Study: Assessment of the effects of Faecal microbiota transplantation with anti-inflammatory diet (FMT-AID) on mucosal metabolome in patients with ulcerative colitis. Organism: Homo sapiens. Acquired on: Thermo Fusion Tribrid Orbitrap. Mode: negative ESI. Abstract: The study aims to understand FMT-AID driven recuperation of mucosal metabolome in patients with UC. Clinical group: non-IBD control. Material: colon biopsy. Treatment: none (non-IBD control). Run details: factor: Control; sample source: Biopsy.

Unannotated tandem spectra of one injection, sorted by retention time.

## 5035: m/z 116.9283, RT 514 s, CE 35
<5%: 73.0290
5-25%: 100.9252
>25%: 99.9251, 116.9277

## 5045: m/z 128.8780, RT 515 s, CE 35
<5%: 51.0494
5-25%: 128.8771, 97.9305
>25%: 98.9385

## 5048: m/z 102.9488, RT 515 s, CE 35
>25%: 74.0179, 85.8030, 83.7542, 51.5067, 69.6861, 72.0398, 65.1316, 75.0502, 52.3036, 68.3689

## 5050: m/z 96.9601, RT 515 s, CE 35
<5%: 55.9014
>25%: 78.9584, 96.9594, 79.9567

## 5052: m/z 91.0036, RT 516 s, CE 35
>25%: 66.7272, 75.1711, 66.1409

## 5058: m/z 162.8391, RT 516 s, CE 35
<5%: 118.9921, 146.1067, 55.0027, 68.9965
5-25%: 91.0546
>25%: 162.8381

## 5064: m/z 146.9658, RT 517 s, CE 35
5-25%: 102.9480, 102.9370, 100.9325, 89.0236, 107.9153, 129.0183, 54.9302
>25%: 61.9878, 102.9311

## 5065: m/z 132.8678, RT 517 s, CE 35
<5%: 101.9234, 83.9300, 115.0031
5-25%: 99.9251, 102.9371
>25%: 115.9199, 100.9329, 132.8670, 102.9313

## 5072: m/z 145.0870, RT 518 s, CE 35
<5%: 116.9277, 115.9198, 83.9301
5-25%: 99.9251, 99.0808, 145.0861
>25%: 100.9329

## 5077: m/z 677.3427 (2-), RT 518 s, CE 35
<5%: 153.0294
5-25%: 573.2946, 145.0974, 646.3193, 668.8320, 622.3174, 99.0556, 462.2337, 659.3272, 147.0587, 173.4692, 297.6659
>25%: 668.3318, 189.0692, 677.3374, 551.2810, 141.0660, 542.2759

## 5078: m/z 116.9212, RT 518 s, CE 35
<5%: 73.0289
5-25%: 100.9253
>25%: 99.9251

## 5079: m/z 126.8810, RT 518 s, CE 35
>25%: 72.0735, 72.0545, 67.3511, 73.2724

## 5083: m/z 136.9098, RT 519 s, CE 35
<5%: 92.9193, 99.9249, 90.9037
>25%: 93.0339

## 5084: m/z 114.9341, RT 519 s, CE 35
5-25%: 109.1303, 110.6062, 53.8735, 84.7350
>25%: 114.9333, 97.9306

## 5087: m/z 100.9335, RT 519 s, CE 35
>25%: 63.5761, 58.9913, 84.6248, 50.2959, 59.8990, 63.5822

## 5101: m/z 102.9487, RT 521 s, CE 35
>25%: 86.6061, 54.3268, 93.8512, 66.2331, 87.3218, 61.0160, 95.3326, 51.7833, 51.4754, 69.2037, 55.5517

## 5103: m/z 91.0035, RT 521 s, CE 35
>25%: 68.3233, 72.6266, 82.3143

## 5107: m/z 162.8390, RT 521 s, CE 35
<5%: 65.0839, 118.9914, 157.9742, 120.9701, 69.9747
5-25%: 91.0546
>25%: 162.8381

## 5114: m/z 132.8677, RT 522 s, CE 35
<5%: 101.9234, 71.0132, 83.8929, 126.9368, 50.0565
5-25%: 99.9251, 102.9371
>25%: 115.9199, 100.9329, 132.8669, 102.9313

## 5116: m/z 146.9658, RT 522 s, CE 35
5-25%: 89.0236, 59.9568
>25%: 61.9878, 102.9312, 102.9479

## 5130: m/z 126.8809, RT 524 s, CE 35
>25%: 126.8799, 111.4568, 122.8212, 73.6645, 113.6988, 82.9818, 100.3390

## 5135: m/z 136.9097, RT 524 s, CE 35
<5%: 92.9193
>25%: 93.0339

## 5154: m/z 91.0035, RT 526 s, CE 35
>25%: 75.1712, 54.1426, 50.1085

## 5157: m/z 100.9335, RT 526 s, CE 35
>25%: 100.9326, 91.8283, 91.5707

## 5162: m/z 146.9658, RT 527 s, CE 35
5-25%: 102.9479, 100.9324, 146.9645, 77.8736, 123.9453, 78.8778
>25%: 61.9878, 102.9313

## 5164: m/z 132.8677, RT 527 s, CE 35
<5%: 101.9233, 73.0406
5-25%: 99.9251, 102.9371
>25%: 115.9199, 100.9329, 132.8669, 102.9313

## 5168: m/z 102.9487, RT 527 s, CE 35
>25%: 66.0236, 78.8347, 72.5600, 52.3118, 98.6682, 92.1915, 50.9181, 95.1968

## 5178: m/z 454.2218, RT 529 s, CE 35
<5%: 227.0315, 62.9635
>25%: 181.0260, 151.0155

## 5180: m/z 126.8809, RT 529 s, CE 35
>25%: 126.8803, 109.9039, 82.9725

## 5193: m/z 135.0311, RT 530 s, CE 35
5-25%: 117.9181, 75.0080
>25%: 92.0248, 135.0303, 99.9251
